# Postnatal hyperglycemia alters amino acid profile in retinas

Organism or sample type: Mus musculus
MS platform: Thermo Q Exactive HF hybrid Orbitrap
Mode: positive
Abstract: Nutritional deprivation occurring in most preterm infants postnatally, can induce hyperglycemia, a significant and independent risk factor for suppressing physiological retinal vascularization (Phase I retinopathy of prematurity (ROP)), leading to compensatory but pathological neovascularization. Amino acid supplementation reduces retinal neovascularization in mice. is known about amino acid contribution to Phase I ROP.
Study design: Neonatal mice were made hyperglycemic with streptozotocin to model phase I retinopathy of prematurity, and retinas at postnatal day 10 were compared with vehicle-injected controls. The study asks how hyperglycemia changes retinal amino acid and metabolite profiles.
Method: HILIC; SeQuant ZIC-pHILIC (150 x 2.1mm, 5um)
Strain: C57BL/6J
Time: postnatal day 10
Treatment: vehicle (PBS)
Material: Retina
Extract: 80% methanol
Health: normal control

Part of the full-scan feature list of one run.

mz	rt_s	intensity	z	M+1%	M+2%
97.065	183	2.2e5	-	-	-
237.124	183	1.8e5	-	-	-
224.091	183	1.7e5	-	-	-
214.144	183	1.2e5	-	-	-
204.123	183	8.8e4	-	-	-
203.085	183	8.5e4	-	-	-
195.113	183	8.5e4	-	-	-
294.687	183	7.0e4	-	-	-
227.139	183	6.5e4	-	-	-
230.248	183	6.2e4	-	-	-
283.040	183	5.3e4	-	-	-
362.973	183	5.1e4	-	-	-
237.015	183	4.5e4	-	-	-
313.176	183	4.3e4	-	-	-
233.111	185	4.6e5	1	16	-
281.044	185	3.4e5	-	-	-
171.109	185	2.3e5	-	-	-
340.233	185	2.2e5	-	-	-
228.105	185	2.0e5	-	-	-
115.076	185	1.5e5	-	-	-
217.118	185	1.4e5	-	-	-
286.143	185	1.0e5	-	-	-
323.206	185	1.0e5	-	-	-
303.173	185	9.3e4	-	-	-
325.121	185	9.1e4	-	-	-
192.102	185	8.9e4	-	-	-
231.116	185	8.8e4	-	-	-
198.185	185	8.1e4	-	-	-
176.070	185	8.1e4	-	-	-
101.071	185	5.1e4	-	-	-
210.112	185	5.1e4	-	-	-
285.051	185	5.0e4	-	-	-
110.072	185	4.8e4	-	-	-
263.139	185	4.7e4	-	-	-
207.113	186	1.2e5	-	-	-
191.085	186	1.1e5	-	-	-
209.117	186	9.8e4	-	-	-
227.128	186	9.2e4	-	-	-
266.172	186	8.6e4	-	-	-
171.191	186	7.9e4	-	-	-
